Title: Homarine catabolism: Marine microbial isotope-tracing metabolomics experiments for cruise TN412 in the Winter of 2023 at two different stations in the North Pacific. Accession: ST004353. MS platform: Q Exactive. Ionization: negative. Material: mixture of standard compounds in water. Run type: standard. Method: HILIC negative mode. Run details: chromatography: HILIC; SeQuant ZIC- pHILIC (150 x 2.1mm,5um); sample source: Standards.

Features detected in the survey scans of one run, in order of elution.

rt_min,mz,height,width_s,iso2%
1.77,167.960,4.0e4,6,-
1.77,157.012,4.0e4,5,-
1.77,171.102,3.9e4,7,-
1.79,219.013,7.5e4,8,-
1.79,100.001,4.0e4,22,-
1.80,303.034,3.5e5,9,10
1.80,343.027,1.6e5,7,-
1.80,408.999,1.2e5,8,-
1.80,151.023,9.5e4,7,-
1.80,457.916,8.9e4,6,-
1.80,448.992,7.3e4,8,-
1.80,514.964,6.5e4,7,-
1.82,217.108,1.4e5,7,-
1.82,131.070,8.4e4,7,-
1.83,158.072,7.7e4,16,-
1.83,473.282,5.7e4,9,-
1.86,177.091,7.2e4,7,-
1.86,61.036,6.9e4,17,-
1.86,197.118,5.4e4,7,-
1.86,96.976,4.1e4,12,-
1.88,122.035,4.2e5,11,-
1.88,138.066,2.8e5,16,-
1.88,108.056,2.4e5,15,-
1.88,134.071,2.3e5,11,-
1.88,97.040,2.2e5,11,-
1.88,148.062,1.6e5,5,-
1.88,111.019,1.6e5,17,-
1.88,174.078,1.5e5,4,-
1.88,152.046,1.4e5,5,-
1.88,160.062,1.3e5,6,-
1.88,94.040,1.3e5,7,-
1.88,137.035,1.1e5,9,-
1.88,190.073,1.1e5,13,-
1.88,216.089,9.7e4,41,-
1.88,112.051,9.1e4,5,-
1.88,138.030,8.3e4,9,-
1.88,140.046,8.0e4,21,-
1.88,204.089,7.9e4,15,-
1.88,120.019,7.8e4,16,-
1.88,166.062,7.4e4,7,-
1.88,113.035,7.2e4,33,-
1.88,117.019,7.1e4,16,-
1.88,151.062,7.1e4,17,-
1.88,93.045,6.6e4,16,-
1.88,188.057,6.5e4,22,-
1.88,96.008,6.3e4,46,-
1.88,211.073,6.1e4,6,-
1.88,164.046,6.0e4,18,-
1.88,199.073,5.4e4,14,-
1.88,229.084,4.6e4,8,-
1.88,193.073,4.2e4,17,-
1.89,244.119,6.9e4,8,-
1.89,240.043,5.1e4,5,-
1.91,96.044,4.5e4,15,-
1.91,222.970,4.1e4,7,-
1.92,61.001,2.3e5,8,-
1.92,129.091,1.3e5,9,-
1.92,110.024,3.9e4,8,-
1.94,196.062,6.3e4,26,-
1.94,157.086,6.3e4,18,-
1.94,526.828,4.3e4,12,-
1.94,125.071,4.1e4,7,-
1.95,129.055,7.5e4,6,-
1.95,170.996,5.6e4,48,-
1.95,148.112,5.3e4,39,-
1.97,83.013,1.9e5,7,-
1.98,112.985,4.5e5,5,-
1.98,217.072,3.3e5,6,-
1.98,201.113,1.7e5,6,-
1.98,68.995,1.3e5,4,-
1.98,122.071,7.2e4,16,-
1.98,139.050,6.0e4,25,-
1.98,163.963,5.7e4,12,-
1.98,201.089,3.9e4,7,-
2.00,61.017,4.8e5,5,-
2.00,99.008,4.6e5,12,-
2.00,215.092,3.2e5,7,-
2.00,191.093,6.8e4,22,-
2.02,213.113,1.0e5,9,-
2.02,146.054,4.6e4,8,-
2.06,203.093,9.8e4,8,-
2.06,166.062,4.9e4,14,-
2.06,85.040,4.6e4,8,-
2.08,685.776,8.6e4,13,-
2.08,238.128,4.5e4,15,-
2.09,231.087,1.7e5,6,-
2.09,275.114,5.5e4,6,-
2.11,80.916,1.1e5,9,-
2.11,191.038,6.5e4,5,-
2.11,239.140,6.0e4,40,-
2.12,149.027,1.3e5,6,-
2.12,78.918,9.2e4,11,-
2.12,103.039,9.0e4,7,-
2.12,171.102,4.1e4,10,-
2.14,61.017,3.4e5,5,-
2.14,287.077,2.6e5,8,-
2.14,61.027,8.7e4,8,-
2.14,176.082,5.9e4,49,-
2.14,114.935,5.5e4,28,-
2.14,771.744,5.0e4,16,-
